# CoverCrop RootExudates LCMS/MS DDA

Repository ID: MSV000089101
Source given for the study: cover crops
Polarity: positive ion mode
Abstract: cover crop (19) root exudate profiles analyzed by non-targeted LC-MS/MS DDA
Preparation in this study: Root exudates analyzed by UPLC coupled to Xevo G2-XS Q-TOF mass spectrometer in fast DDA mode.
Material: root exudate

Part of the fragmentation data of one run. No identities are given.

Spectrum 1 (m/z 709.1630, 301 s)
107.0879 (18%); 115.0910 (18%); 231.1946 (25%)
265.9975 (40%); 282.0758 (17%); 310.1107 (39%)
324.1386 (25%); 327.0811 (18%); 340.0941 (18%)
359.0677 (23%); 368.1985 (25%); 380.1478 (29%)
409.7126 (18%); 412.0974 (18%); 504.1500 (32%)
507.1412 (19%); 510.2556 (29%); 523.4607 (19%)
533.2710 (18%); 535.3514 (28%); 547.2649 (17%)
559.8037 (28%); 563.1656 (17%); 565.1509 (16%)
569.1371 (100%); 578.1550 (16%); 606.1072 (18%)
614.1925 (22%); 637.3615 (23%); 656.3967 (23%)
661.6568 (35%); 664.2131 (16%); 669.9080 (18%)
689.3353 (18%); 692.2614 (16%); 693.1970 (17%)

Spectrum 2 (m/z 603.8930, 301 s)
81.0299 (49%); 90.0674 (100%); 109.0337 (48%)
112.1174 (64%); 125.0757 (58%); 128.0687 (38%)
133.0272 (37%); 183.1209 (56%); 199.1203 (67%)
201.0877 (44%); 202.0856 (41%); 224.0731 (40%)
263.1126 (63%); 343.1805 (38%); 370.8177 (55%)
401.0578 (75%); 402.1236 (52%); 411.1263 (40%)
420.0430 (73%); 430.1737 (45%); 434.3156 (41%)
436.2334 (37%); 443.2895 (45%); 454.2955 (40%)
456.5605 (81%); 463.1050 (37%); 476.9876 (41%)
498.2067 (59%); 519.0554 (60%); 531.1776 (77%)
542.2325 (52%); 546.3856 (41%); 575.3467 (41%)
587.0717 (69%); 587.2631 (37%)

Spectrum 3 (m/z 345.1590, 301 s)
98.1025 (10%); 116.0680 (11%); 119.0810 (17%)
129.0702 (13%); 143.0523 (8%); 146.0959 (12%)
147.0490 (16%); 149.0279 (18%); 149.0676 (11%)
159.1202 (9%); 175.1422 (13%); 178.0628 (14%)
198.1148 (8%); 201.1487 (14%); 212.1874 (9%)
213.0508 (12%); 215.1200 (58%); 215.1310 (44%)
216.1206 (10%); 216.1306 (8%); 219.1685 (9%)
225.1038 (13%); 228.1345 (13%); 229.1018 (13%)
243.1073 (9%); 245.1011 (10%); 246.0842 (9%)
254.2005 (13%); 269.0416 (8%); 274.2195 (12%)
287.1440 (100%); 287.1581 (60%); 309.1995 (9%)
327.1599 (8%); 328.1559 (13%); 328.1927 (8%)

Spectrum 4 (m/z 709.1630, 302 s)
119.0869 (15%); 127.0373 (10%); 147.0434 (10%)
203.0866 (13%); 207.0651 (20%); 225.1090 (12%)
289.1067 (12%); 299.0567 (10%); 319.1118 (10%)
323.0870 (15%); 337.1913 (14%); 352.0820 (10%)
365.1977 (30%); 368.1482 (12%); 374.6854 (10%)
390.1249 (10%); 401.7397 (11%); 434.1009 (22%)
445.1382 (10%); 454.3280 (15%); 488.1073 (20%)
503.1055 (25%); 504.8339 (14%); 519.3314 (12%)
535.1650 (15%); 540.7599 (11%); 548.5946 (10%)
591.3749 (11%); 594.2601 (10%); 617.2042 (11%)
628.1833 (11%); 645.1476 (15%); 655.2601 (12%)
692.1768 (11%); 695.8517 (21%); 709.1684 (100%)

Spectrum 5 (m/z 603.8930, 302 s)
89.0643 (58%); 103.0356 (31%); 104.0550 (38%)
133.0993 (38%); 139.0450 (35%); 177.0660 (43%)
189.1260 (33%); 205.0493 (29%); 260.1289 (30%)
262.1444 (32%); 299.0715 (31%); 307.1424 (49%)
344.0416 (52%); 351.0896 (56%); 355.1928 (67%)
369.2003 (31%); 380.2051 (100%); 388.0215 (31%)
400.1666 (65%); 419.3181 (35%); 423.1181 (63%)
465.2116 (33%); 467.1325 (58%); 471.3039 (48%)
477.1385 (29%); 490.2148 (43%); 505.2274 (32%)
542.2415 (39%); 548.6743 (57%); 549.3790 (29%)
559.2165 (29%); 569.3088 (56%); 583.7295 (30%)
586.1926 (48%); 587.3809 (44%)

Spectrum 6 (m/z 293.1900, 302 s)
83.0658 (6%); 93.0741 (6%); 105.0709 (6%)
114.9451 (5%); 123.1105 (8%); 129.0640 (35%)
129.0705 (27%); 131.0848 (6%); 132.0621 (10%)
133.0733 (10%); 133.0978 (8%); 141.0511 (5%)
150.0997 (5%); 154.0663 (7%); 161.0620 (5%)
166.0275 (5%); 189.0981 (8%); 190.1232 (20%)
192.1145 (12%); 192.1295 (8%); 203.1262 (8%)
206.0836 (6%); 207.0243 (5%); 207.1191 (5%)
210.0993 (5%); 211.0700 (5%); 211.1444 (100%)
212.1492 (10%); 218.0351 (7%); 234.1846 (5%)
248.0861 (5%); 249.0737 (5%); 251.0939 (5%)
252.1978 (6%); 263.1315 (5%); 279.1420 (5%)

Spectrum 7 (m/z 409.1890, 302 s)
103.0406 (18%); 121.1018 (16%); 137.0332 (13%)
138.0658 (13%); 139.9382 (14%); 147.0467 (15%)
149.1396 (13%); 162.0867 (12%); 163.0973 (14%)
178.1024 (21%); 183.0027 (17%); 191.1056 (15%)
197.0906 (12%); 201.0643 (26%); 207.1347 (44%)
221.0862 (13%); 221.1236 (11%); 227.1074 (11%)
259.1115 (25%); 270.1880 (100%); 271.1943 (12%)
281.1371 (18%); 290.0710 (12%); 298.0457 (16%)
302.0444 (13%); 327.8519 (15%); 337.1440 (13%)
347.0031 (16%); 349.2427 (14%); 351.1644 (15%)
364.2624 (15%); 365.1915 (18%); 369.1671 (18%)
391.1972 (18%); 391.2143 (34%); 392.2032 (16%)

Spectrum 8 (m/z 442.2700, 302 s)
90.0213 (30%); 97.0298 (30%); 105.0720 (36%)
161.0986 (40%); 173.0891 (68%); 189.1694 (33%)
195.1174 (36%); 200.0631 (31%); 203.1409 (32%)
213.1070 (33%); 226.1589 (34%); 241.1931 (33%)
248.1089 (33%); 251.2114 (32%); 266.1641 (41%)
279.0855 (37%); 296.0793 (51%); 305.1871 (45%)
306.1503 (40%); 309.1785 (100%); 324.2281 (52%)
337.0835 (33%); 343.1619 (31%); 356.0641 (40%)
382.2118 (29%); 382.2279 (42%); 389.1780 (47%)
396.1709 (42%); 398.1984 (79%); 400.1982 (29%)
403.2149 (31%); 424.2785 (74%); 425.1747 (43%)
425.2012 (70%); 425.2629 (43%); 425.2958 (52%)

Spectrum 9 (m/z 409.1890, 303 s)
114.0878 (15%); 115.0516 (14%); 119.0769 (13%)
120.0635 (14%); 124.0514 (10%); 150.0301 (10%)
171.0798 (12%); 177.0223 (10%); 184.1772 (10%)
191.0775 (15%); 195.1148 (9%); 204.9810 (13%)
213.0912 (9%); 213.1295 (10%); 215.0479 (9%)
225.1095 (26%); 241.0463 (14%); 245.2047 (11%)
265.1487 (30%); 270.1743 (25%); 270.1903 (100%)
271.1694 (11%); 274.1515 (10%); 279.1739 (12%)
283.0170 (9%); 292.0290 (11%); 299.1694 (9%)
302.8852 (16%); 305.1083 (11%); 316.1320 (15%)
318.1279 (17%); 329.2183 (12%); 331.2036 (10%)
366.2289 (11%); 369.1688 (29%); 391.1813 (15%)

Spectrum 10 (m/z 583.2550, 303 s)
132.0685 (29%); 160.0623 (29%); 190.0545 (25%)
201.1287 (22%); 249.1556 (28%); 253.0784 (28%)
254.0591 (40%); 257.0606 (20%); 270.0475 (31%)
275.1812 (35%); 280.0677 (24%); 290.0248 (22%)
323.6540 (26%); 329.0729 (24%); 338.2417 (32%)
339.1357 (36%); 369.1065 (28%); 370.2018 (22%)
371.6642 (26%); 373.1913 (29%); 382.7342 (22%)
408.0724 (24%); 415.3216 (35%); 428.1903 (31%)
436.3409 (29%); 466.2301 (23%); 501.0473 (22%)
512.8621 (26%); 519.1783 (27%); 520.9010 (34%)
539.2820 (28%); 540.1224 (24%); 541.6190 (100%)
544.0988 (38%); 561.8990 (31%); 562.3405 (23%)

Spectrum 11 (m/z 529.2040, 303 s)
73.0280 (37%); 89.0612 (47%); 121.0588 (36%)
139.0488 (49%); 149.0918 (33%); 182.0093 (51%)
192.0667 (36%); 192.1059 (43%); 193.1266 (41%)
205.0484 (43%); 207.1461 (47%); 215.1227 (36%)
223.1295 (51%); 268.1950 (86%); 347.0932 (86%)
368.2710 (49%); 375.1833 (51%); 375.2115 (41%)
381.0400 (100%); 385.0547 (34%); 389.2558 (50%)
394.1936 (41%); 415.2821 (51%); 417.2878 (50%)
450.1891 (34%); 464.8990 (44%); 467.2252 (84%)
467.2639 (36%); 468.2417 (46%); 469.2145 (41%)
483.2946 (47%); 485.1831 (47%); 485.2360 (87%)
491.1330 (36%); 497.1297 (47%); 508.2591 (90%)

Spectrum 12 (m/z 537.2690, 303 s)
61.0417 (31%); 129.1027 (49%); 155.0976 (32%)
155.1217 (35%); 160.1258 (54%); 165.0926 (33%)
168.1442 (46%); 193.0507 (32%); 211.0985 (49%)
228.0439 (62%); 253.0780 (53%); 265.1489 (57%)
287.1582 (31%); 298.1007 (31%); 317.1069 (57%)
338.2178 (31%); 358.2505 (80%); 362.2394 (31%)
363.2267 (35%); 383.0927 (64%); 385.2158 (37%)
395.1448 (67%); 409.2664 (36%); 424.1829 (39%)
431.1638 (100%); 446.2100 (58%); 449.9942 (53%)
462.1577 (36%); 465.8373 (32%); 466.3117 (84%)
479.2581 (35%); 484.3183 (73%); 503.2212 (37%)
510.1913 (36%); 520.2320 (44%); 527.2505 (31%)

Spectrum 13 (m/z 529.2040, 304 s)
91.0566 (33%); 111.1258 (33%); 162.0558 (33%)
162.0686 (84%); 175.0739 (49%); 193.0893 (34%)
216.1306 (35%); 223.1422 (40%); 248.0792 (33%)
253.0906 (64%); 253.1004 (52%); 278.2118 (39%)
283.1612 (54%); 303.1635 (52%); 312.0821 (57%)
312.1143 (60%); 321.1874 (73%); 329.0841 (60%)
333.0487 (39%); 333.0694 (41%); 344.2638 (100%)
347.0306 (33%); 353.0635 (33%); 361.2056 (54%)
400.7815 (48%); 407.1037 (40%); 408.7852 (33%)
433.2646 (39%); 452.3651 (35%); 458.2914 (39%)
459.3090 (67%); 467.2799 (39%); 485.2349 (60%)
485.3409 (40%); 516.1151 (34%); 520.8513 (34%)

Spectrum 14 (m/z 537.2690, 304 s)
120.0886 (8%); 121.0438 (7%); 148.1261 (7%)
166.1249 (8%); 227.1812 (12%); 243.1394 (10%)
253.1499 (27%); 276.1080 (8%); 309.0713 (8%)
312.1071 (9%); 351.2516 (10%); 359.2215 (14%)
366.2124 (22%); 367.1779 (14%); 375.2371 (7%)
405.0941 (11%); 408.2813 (28%); 419.1255 (12%)
449.6841 (9%); 460.0962 (8%); 463.2956 (8%)
467.2346 (9%); 469.6909 (9%); 474.1985 (10%)
475.1565 (10%); 476.1762 (8%); 477.4136 (8%)
492.2179 (10%); 502.2592 (8%); 509.2346 (10%)
519.2883 (20%); 520.0922 (8%); 520.1192 (8%)
520.2897 (15%); 528.3503 (9%); 537.2756 (100%)

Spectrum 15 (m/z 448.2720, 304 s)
70.0728 (3%); 83.0873 (3%); 112.1133 (100%)
113.1162 (7%); 119.0359 (2%); 132.0615 (4%)
133.0734 (3%); 133.1082 (2%); 142.1250 (5%)
152.0437 (2%); 181.0107 (2%); 187.1165 (2%)
211.1507 (3%); 216.9676 (16%); 216.9859 (2%)
218.0487 (3%); 233.1632 (3%); 235.1542 (3%)
255.1718 (2%); 273.1822 (3%); 274.1878 (3%)
283.1537 (3%); 283.1823 (6%); 284.1810 (3%)
285.1291 (2%); 301.1894 (5%); 319.1916 (4%)
321.1364 (2%); 333.1135 (3%); 352.2030 (2%)
367.3451 (2%); 388.2328 (3%); 389.1543 (4%)
397.2073 (2%); 403.2427 (5%); 430.2886 (2%)

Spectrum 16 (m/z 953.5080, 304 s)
192.0787 (1%); 205.1191 (1%); 207.0681 (1%)
237.1012 (2%); 388.2493 (1%); 396.0799 (1%)
398.0829 (1%); 419.2811 (1%); 536.2083 (1%)
545.4396 (1%); 594.0367 (1%); 639.4312 (1%)
647.3392 (2%); 664.1373 (1%); 691.6041 (1%)
720.2570 (1%); 741.8486 (1%); 755.2905 (1%)
756.4004 (1%); 775.1802 (1%); 783.2928 (1%)
811.2325 (3%); 821.5535 (1%); 856.1404 (1%)
894.4722 (1%); 895.6064 (1%); 901.3075 (1%)
905.6607 (1%); 907.2944 (2%); 915.3719 (1%)
924.1135 (1%); 935.3314 (2%); 939.8722 (1%)
945.4735 (2%); 945.8798 (1%); 953.5078 (100%)

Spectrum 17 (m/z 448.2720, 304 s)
51.9912 (2%); 72.0455 (2%); 89.0652 (2%)
106.0503 (2%); 110.0710 (2%); 112.1139 (100%)
113.1142 (2%); 114.0531 (3%); 126.0989 (2%)
139.0767 (2%); 157.0897 (3%); 157.1141 (2%)
175.1461 (2%); 182.0577 (2%); 214.9715 (2%)
216.9578 (5%); 216.9671 (6%); 219.1415 (3%)
255.1691 (3%); 261.1364 (2%); 263.1311 (3%)
266.0804 (2%); 273.1826 (2%); 301.1811 (2%)
309.2269 (3%); 310.0242 (2%); 319.1904 (5%)
329.1732 (2%); 345.1750 (2%); 348.2578 (3%)
361.2534 (2%); 369.1939 (2%); 373.1776 (2%)
413.2299 (2%); 431.2950 (6%); 448.2764 (8%)

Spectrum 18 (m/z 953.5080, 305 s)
204.0949 (1%); 289.1021 (1%); 305.1433 (4%)
337.1064 (1%); 399.0899 (1%); 601.2177 (4%)
611.2725 (1%); 636.5349 (2%); 657.1537 (2%)
661.9918 (2%); 668.2777 (1%); 686.3525 (3%)
721.3146 (1%); 723.3473 (1%); 726.3144 (1%)
755.3325 (1%); 763.2965 (1%); 763.3964 (2%)
779.2288 (2%); 780.7831 (1%); 789.1848 (2%)
789.7792 (1%); 816.1652 (3%); 819.3032 (1%)
854.3183 (1%); 871.8044 (2%); 873.8317 (2%)
883.6701 (2%); 906.3813 (2%); 908.7839 (1%)
912.8455 (2%); 913.1523 (1%); 919.1371 (1%)
932.8535 (1%); 946.1826 (2%); 953.5118 (100%)

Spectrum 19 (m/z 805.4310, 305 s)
95.0905 (1%); 159.0819 (1%); 166.0610 (1%)
168.1162 (1%); 202.0905 (1%); 208.1565 (1%)
209.0828 (1%); 225.1266 (1%); 245.1603 (1%)
289.0923 (1%); 295.0925 (1%); 339.1165 (1%)
371.1925 (1%); 416.1990 (1%); 435.1379 (1%)
518.7717 (1%); 545.2352 (1%); 553.1500 (1%)
559.2825 (1%); 571.2581 (1%); 607.1506 (1%)
618.4548 (1%); 627.1455 (1%); 643.3406 (1%)
643.7589 (1%); 679.1966 (1%); 688.6440 (1%)
744.3094 (1%); 745.1954 (1%); 754.4945 (1%)
760.3483 (1%); 784.9063 (1%); 787.3432 (1%)
789.2870 (1%); 797.2598 (1%); 805.4349 (100%)

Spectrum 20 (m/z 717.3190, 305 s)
101.0784 (67%); 145.0648 (47%); 145.0883 (53%)
209.0595 (47%); 211.0714 (44%); 283.2487 (44%)
287.0941 (49%); 293.1235 (44%); 295.7065 (64%)
313.1358 (56%); 320.1106 (51%); 322.1299 (91%)
341.1034 (44%); 350.0762 (55%); 353.1372 (55%)
353.2062 (45%); 366.0797 (58%); 451.1929 (44%)
460.2310 (45%); 480.2032 (56%); 491.0906 (62%)
502.1366 (100%); 516.0778 (44%); 520.2299 (67%)
545.1088 (47%); 545.7513 (44%); 552.0408 (45%)
564.1747 (62%); 645.1647 (71%); 669.2330 (58%)
672.3538 (78%); 682.9443 (62%); 691.4813 (56%)
694.5386 (58%); 696.9443 (51%); 699.6476 (69%)

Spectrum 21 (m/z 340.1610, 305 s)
96.0829 (65%); 103.0651 (32%); 119.0879 (32%)
121.0295 (49%); 121.1063 (41%); 125.1058 (31%)
135.0850 (32%); 145.0990 (76%); 146.0219 (30%)
148.0542 (40%); 149.0752 (32%); 152.0751 (54%)
163.0410 (34%); 164.1144 (31%); 178.0858 (44%)
181.0634 (76%); 182.0724 (45%); 193.0849 (32%)
204.0248 (31%); 205.0860 (34%); 209.1260 (52%)
223.1009 (55%); 225.1672 (47%); 227.0414 (36%)
227.1284 (56%); 227.1426 (100%); 230.1161 (70%)
235.0655 (31%); 236.0847 (91%); 241.0355 (50%)
249.1234 (51%); 264.1837 (31%); 266.1965 (34%)
267.0988 (39%); 296.2239 (32%); 297.1571 (56%)

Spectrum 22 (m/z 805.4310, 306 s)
83.0881 (1%); 214.9703 (1%); 275.2036 (1%)
313.0852 (1%); 399.1591 (1%); 402.1770 (1%)
405.1979 (1%); 418.1840 (1%); 446.1672 (1%)
457.0901 (1%); 467.2811 (1%); 511.6741 (1%)
518.1488 (1%); 548.2123 (1%); 560.0765 (1%)
582.3453 (2%); 584.0298 (1%); 626.1902 (1%)
635.1379 (1%); 652.6809 (1%); 656.2141 (1%)
676.7316 (1%); 711.3491 (1%); 712.3218 (1%)
717.2795 (1%); 725.7942 (1%); 726.1763 (1%)
730.1538 (1%); 742.1384 (1%); 765.7085 (1%)
776.3276 (1%); 777.4748 (1%); 787.4102 (1%)
789.3072 (1%); 805.4352 (100%)

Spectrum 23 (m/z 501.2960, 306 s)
89.0465 (9%); 106.0776 (10%); 133.1067 (18%)
145.1048 (13%); 147.1188 (17%); 156.9873 (14%)
165.0613 (9%); 173.1314 (11%); 181.1233 (12%)
187.1525 (38%); 203.0531 (10%); 230.1673 (10%)
233.1643 (10%); 246.1190 (19%); 284.8877 (11%)
309.1857 (13%); 319.1412 (12%); 329.1180 (16%)
329.1911 (13%); 340.2583 (9%); 342.7435 (10%)
351.1920 (9%); 376.7980 (9%); 416.2376 (12%)
426.0945 (13%); 427.3155 (9%); 428.8366 (9%)
429.2794 (10%); 447.2970 (15%); 466.2677 (12%)
483.2546 (14%); 483.2705 (13%); 483.3103 (43%)
484.2975 (12%); 484.3366 (23%); 501.2896 (100%)

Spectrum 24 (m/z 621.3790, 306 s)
107.0943 (23%); 119.0824 (18%); 119.0943 (40%)
205.1122 (30%); 206.1262 (22%); 229.1603 (22%)
291.0595 (20%); 306.1669 (19%); 333.1819 (24%)
337.0979 (22%); 372.1458 (32%); 405.0929 (22%)
405.1530 (28%); 435.3259 (28%); 451.1501 (44%)
453.3347 (36%); 455.1196 (26%); 480.0668 (20%)
485.3520 (25%); 489.3198 (27%); 521.1378 (24%)
521.3804 (42%); 521.4017 (19%); 549.1703 (42%)
555.1063 (21%); 577.6221 (24%); 585.3712 (27%)
586.2042 (55%); 586.3947 (35%); 587.2823 (59%)
603.3890 (67%); 604.3622 (26%); 604.3888 (100%)
607.3160 (38%); 613.8936 (23%); 614.7668 (19%)

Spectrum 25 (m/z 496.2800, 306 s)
86.0978 (6%); 89.0599 (6%); 104.1065 (23%)
104.1135 (5%); 105.0713 (5%); 112.1160 (6%)
115.0562 (5%); 141.0692 (5%); 143.0700 (8%)
145.0722 (13%); 184.0735 (100%); 184.0837 (24%)
185.0796 (9%); 190.0904 (5%); 196.1163 (6%)
203.1510 (9%); 216.0455 (9%); 243.1286 (7%)
249.1188 (5%); 252.1703 (6%); 277.1900 (5%)
287.0684 (15%); 310.9965 (11%); 338.1292 (10%)
361.1917 (13%); 368.1641 (6%); 384.7655 (7%)
397.0630 (7%); 397.1248 (11%); 438.0817 (6%)
439.2354 (8%); 461.3219 (11%); 475.6866 (6%)
478.2891 (12%); 479.1093 (5%); 479.2430 (9%)

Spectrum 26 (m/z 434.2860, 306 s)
112.1101 (100%); 112.1175 (36%); 146.1008 (33%)
151.0716 (32%); 173.0473 (24%); 193.1372 (75%)
197.1435 (29%); 204.9819 (22%); 205.0935 (24%)
223.0175 (24%); 230.7592 (32%); 238.1333 (55%)
239.1818 (31%); 254.2019 (26%); 257.1946 (26%)
258.1990 (28%); 265.0962 (27%); 282.2132 (24%)
287.2090 (32%); 289.1042 (59%); 290.1736 (28%)
301.1830 (32%); 322.1422 (32%); 353.2169 (30%)
369.0864 (35%); 393.0876 (29%); 393.2121 (62%)
393.2248 (29%); 394.2267 (28%); 398.2408 (91%)
401.1672 (25%); 416.2138 (34%); 417.1819 (31%)
417.2264 (44%); 417.2961 (43%); 434.2858 (30%)

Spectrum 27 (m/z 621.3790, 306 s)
184.0871 (55%); 223.1723 (29%); 235.1776 (28%)
246.1777 (30%); 250.1825 (37%); 309.0504 (60%)
309.2381 (51%); 333.1835 (44%); 341.2259 (46%)
350.1732 (39%); 353.1379 (29%); 375.3140 (31%)
380.2689 (28%); 387.2619 (28%); 387.3966 (29%)
400.1583 (69%); 402.1621 (40%); 407.1733 (43%)
424.0857 (28%); 454.3482 (28%); 478.2437 (65%)
482.9258 (28%); 487.3021 (29%); 503.0543 (28%)
519.2656 (29%); 520.6047 (29%); 522.3810 (30%)
557.2724 (29%); 557.3882 (48%); 564.1541 (40%)
577.2786 (34%); 581.2495 (49%); 585.3793 (66%)
585.3934 (100%); 600.4481 (55%); 613.2690 (37%)

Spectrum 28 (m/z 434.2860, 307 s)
86.0980 (20%); 97.0329 (17%); 101.0630 (31%)
112.1140 (100%); 120.0510 (33%); 121.0346 (22%)
135.1179 (25%); 203.1869 (21%); 250.0571 (17%)
255.1702 (21%); 263.0527 (19%); 270.0235 (18%)
271.1140 (22%); 275.1683 (37%); 283.0872 (17%)
283.2509 (19%); 294.0964 (23%); 303.1967 (18%)
306.7989 (19%); 307.1444 (27%); 311.1049 (21%)
317.1271 (21%); 321.1259 (50%); 336.1728 (27%)
337.1445 (19%); 348.1841 (23%); 352.2128 (21%)
373.1987 (23%); 375.1890 (22%); 379.2726 (19%)
388.2184 (32%); 394.1920 (18%); 395.1914 (17%)
417.0577 (34%); 417.1780 (17%); 417.2067 (17%)

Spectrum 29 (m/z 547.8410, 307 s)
89.0667 (22%); 93.0766 (32%); 126.0169 (28%)
136.0396 (33%); 137.0445 (44%); 185.1358 (36%)
229.1254 (23%); 249.1847 (22%); 259.1673 (23%)
264.1685 (30%); 267.0377 (30%); 286.1890 (41%)
292.0674 (30%); 314.1432 (36%); 321.0784 (36%)
363.2633 (73%); 371.1868 (37%); 371.9583 (23%)
382.1834 (46%); 386.2418 (29%); 417.2094 (23%)
449.1884 (30%); 477.2758 (24%); 483.8524 (31%)
503.1285 (41%); 505.2347 (29%); 505.2988 (24%)
513.2403 (23%); 514.5886 (29%); 530.2270 (59%)
530.7953 (46%); 531.2574 (100%); 531.2781 (53%)
532.3369 (23%); 537.8535 (27%); 539.1510 (28%)

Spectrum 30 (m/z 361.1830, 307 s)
82.0725 (18%); 98.9777 (17%); 109.1021 (36%)
123.1151 (19%); 129.0834 (17%); 144.0482 (19%)
145.0963 (36%); 157.0720 (30%); 160.0806 (37%)
163.1279 (38%); 189.1277 (30%); 191.0411 (22%)
203.1531 (43%); 204.0682 (20%); 206.0677 (26%)
211.0761 (17%); 227.1712 (29%); 234.1205 (42%)
237.0729 (22%); 245.1571 (28%); 271.0847 (19%)
273.1181 (47%); 273.1313 (30%); 281.1681 (21%)
283.1288 (33%); 293.1602 (21%); 296.1994 (19%)
311.1800 (41%); 312.1786 (30%); 343.1798 (51%)
343.2064 (74%); 344.1421 (31%); 344.2112 (37%)
344.2235 (28%); 344.3203 (20%); 361.1849 (100%)

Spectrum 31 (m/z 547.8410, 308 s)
114.0968 (100%); 130.0440 (30%); 143.1295 (40%)
146.0662 (33%); 147.0553 (47%); 185.1289 (34%)
201.0522 (38%); 207.0647 (42%); 217.1257 (38%)
235.1669 (30%); 262.0723 (30%); 270.1717 (38%)
293.1432 (33%); 310.0847 (29%); 327.1234 (42%)
335.1273 (31%); 336.0994 (34%); 350.2394 (29%)
362.2015 (29%); 384.0089 (40%); 387.2870 (52%)
389.1023 (30%); 390.2030 (33%); 399.1716 (48%)
402.0816 (33%); 429.2612 (33%); 453.2662 (34%)
459.1493 (30%); 460.2677 (38%); 463.1263 (63%)
496.7092 (48%); 504.2836 (38%); 517.2685 (33%)
522.6060 (30%); 531.2001 (63%); 532.2697 (35%)

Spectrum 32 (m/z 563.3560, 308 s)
69.0334 (44%); 128.0758 (45%); 167.0416 (45%)
229.1203 (32%); 254.0910 (60%); 292.1118 (38%)
299.2626 (35%); 306.1108 (44%); 308.0548 (73%)
308.1277 (32%); 314.0871 (32%); 321.0869 (33%)
321.1068 (32%); 330.0745 (35%); 336.1545 (32%)
353.0646 (53%); 361.1743 (81%); 361.1876 (51%)
375.9808 (47%); 377.0951 (60%); 388.7728 (32%)
412.7380 (32%); 418.0981 (40%); 421.2220 (45%)
441.8175 (42%); 457.2424 (44%); 479.1757 (71%)
484.3435 (40%); 491.1609 (35%); 519.2755 (32%)
521.3439 (49%); 541.1210 (37%); 542.1843 (35%)
545.0637 (32%); 545.1279 (100%); 547.8725 (40%)

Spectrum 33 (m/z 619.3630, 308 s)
113.1066 (27%); 115.0328 (25%); 133.0849 (56%)
145.1093 (27%); 187.1475 (31%); 191.0905 (42%)
191.1447 (31%); 205.1628 (23%); 213.1281 (23%)
215.1412 (22%); 227.1814 (26%); 281.2005 (26%)
323.1421 (29%); 333.2535 (27%); 342.1274 (30%)
373.1501 (60%); 386.2677 (24%); 391.3218 (32%)
393.2775 (40%); 439.3241 (32%); 451.3231 (57%)
470.3485 (29%); 482.3336 (24%); 527.3511 (45%)
540.1189 (24%); 562.3892 (61%); 576.5988 (24%)
584.3423 (24%); 589.3370 (40%); 589.3680 (29%)
601.3605 (60%); 601.3915 (37%); 602.0671 (42%)
602.1878 (35%); 603.2380 (26%); 619.3589 (100%)

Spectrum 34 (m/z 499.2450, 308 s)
133.0918 (59%); 135.0868 (72%); 154.1229 (40%)
169.0428 (82%); 193.0565 (38%); 200.0943 (49%)
215.1252 (37%); 217.1604 (38%); 229.1496 (40%)
231.1761 (49%); 271.1915 (53%); 281.0953 (49%)
293.1561 (37%); 332.1226 (41%); 337.1285 (41%)
351.0812 (49%); 353.1276 (84%); 359.2324 (46%)
363.0798 (51%); 370.2400 (59%); 373.1951 (40%)
383.1429 (40%); 398.2260 (63%); 399.0984 (46%)
425.1954 (57%); 427.1992 (41%); 435.2968 (47%)
437.3233 (100%); 481.2000 (56%); 481.2629 (93%)
482.2603 (62%); 482.2946 (97%); 483.2675 (81%)
489.8261 (53%); 490.8221 (46%); 495.1398 (50%)

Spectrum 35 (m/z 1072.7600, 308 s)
183.1390 (40%); 265.1837 (22%); 274.9905 (22%)
329.0970 (23%); 331.1479 (36%); 437.3091 (48%)
453.1044 (42%); 457.4585 (38%); 479.3079 (26%)
501.3330 (31%); 536.1777 (22%); 538.2073 (22%)
549.1446 (33%); 572.2779 (100%); 587.6647 (22%)
654.2308 (26%); 717.1271 (35%); 752.6430 (23%)
753.2419 (26%); 858.0868 (25%); 882.8630 (30%)
890.3172 (38%); 892.3600 (22%); 938.3134 (25%)
962.2847 (27%); 962.4946 (22%); 969.5023 (22%)
974.4274 (27%); 992.8279 (23%); 1008.4126 (28%)
1036.7291 (23%); 1037.0319 (38%); 1056.2764 (33%)
1058.4917 (33%); 1061.7067 (70%); 1062.4310 (31%)

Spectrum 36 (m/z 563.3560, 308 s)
121.0269 (40%); 132.0978 (24%); 153.0837 (26%)
155.0838 (27%); 163.0379 (33%); 164.1135 (46%)
177.1092 (24%); 193.0696 (36%); 239.0871 (29%)
242.1567 (44%); 246.2014 (40%); 252.0804 (26%)
264.9935 (100%); 265.1436 (24%); 272.0359 (26%)
282.0730 (27%); 323.0395 (54%); 332.0882 (43%)
353.1032 (71%); 394.2107 (55%); 399.2695 (36%)
402.2624 (25%); 407.1776 (40%); 430.2999 (29%)
434.3303 (29%); 434.8151 (27%); 437.1416 (47%)
458.5269 (25%); 461.1772 (27%); 461.2516 (37%)
483.2090 (31%); 507.1121 (38%); 516.7845 (63%)
531.8085 (62%); 554.3063 (28%); 555.7238 (37%)

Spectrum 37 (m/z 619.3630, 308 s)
133.0927 (37%); 173.1413 (20%); 175.1487 (40%)
187.1492 (24%); 205.1579 (69%); 205.1696 (27%)
207.1765 (25%); 231.1756 (23%); 249.1472 (22%)
264.1597 (34%); 309.2261 (21%); 331.1696 (21%)
373.2901 (21%); 389.3297 (38%); 434.3164 (37%)
438.2089 (34%); 451.3231 (29%); 451.3397 (21%)
454.4886 (23%); 466.1941 (27%); 469.3378 (64%)
471.2533 (21%); 479.0006 (24%); 488.3363 (29%)
518.1284 (22%); 542.3502 (21%); 554.2648 (24%)
569.4045 (43%); 575.3451 (20%); 575.3666 (22%)
576.3137 (25%); 578.0622 (58%); 583.3719 (38%)
601.3652 (62%); 601.3839 (72%); 602.3765 (100%)

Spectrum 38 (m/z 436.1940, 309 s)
108.0435 (27%); 111.0444 (100%); 156.0999 (31%)
157.1104 (28%); 185.0926 (71%); 187.1167 (35%)
195.0333 (39%); 216.9636 (32%); 221.1363 (31%)
229.0860 (33%); 233.1238 (31%); 266.1153 (35%)
278.1636 (38%); 291.1997 (35%); 295.1787 (40%)
297.0532 (41%); 307.0067 (35%); 308.1259 (58%)
311.1365 (32%); 326.1537 (39%); 336.2055 (27%)
337.1357 (60%); 347.9355 (56%); 353.1915 (32%)
360.1117 (36%); 390.2585 (34%); 392.1887 (28%)
393.2282 (31%); 393.2509 (28%); 396.1186 (56%)
401.1981 (61%); 409.1718 (48%); 418.1917 (64%)
418.2702 (64%); 419.0809 (28%); 419.1708 (27%)

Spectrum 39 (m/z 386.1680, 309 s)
87.0648 (22%); 109.0670 (19%); 122.0539 (27%)
122.0654 (20%); 157.1035 (20%); 194.1576 (33%)
203.0849 (22%); 204.0597 (43%); 204.0677 (100%)
219.1468 (25%); 231.1055 (24%); 237.1738 (22%)
241.0826 (29%); 242.0906 (22%); 248.1333 (22%)
250.0688 (27%); 251.0831 (29%); 253.0540 (31%)
255.1299 (27%); 258.1121 (26%); 268.0686 (19%)
292.0725 (22%); 294.0942 (28%); 296.2054 (22%)
300.1343 (23%); 307.1307 (25%); 316.0608 (42%)
326.0738 (23%); 327.1765 (51%); 342.1161 (35%)
342.2142 (28%); 345.2096 (21%); 353.1950 (66%)
368.1858 (72%); 369.2110 (33%); 374.0015 (22%)

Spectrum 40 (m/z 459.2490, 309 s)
145.0981 (10%); 154.9746 (11%); 172.1270 (13%)
207.1779 (9%); 228.1462 (9%); 231.1195 (19%)
233.0701 (11%); 236.0515 (9%); 248.0750 (10%)
254.1389 (10%); 261.1575 (11%); 263.0844 (10%)
269.0734 (18%); 281.1575 (13%); 282.1426 (9%)
287.0712 (10%); 295.1389 (10%); 318.1242 (9%)
327.1934 (16%); 335.1184 (10%); 353.2074 (16%)
356.1937 (14%); 357.1738 (11%); 361.2287 (12%)
363.2188 (10%); 387.2390 (13%); 388.2304 (10%)
405.2450 (60%); 406.2438 (17%); 414.6956 (10%)
423.2444 (51%); 423.2587 (100%); 424.2583 (35%)
441.2494 (40%); 441.2794 (12%); 459.2558 (10%)
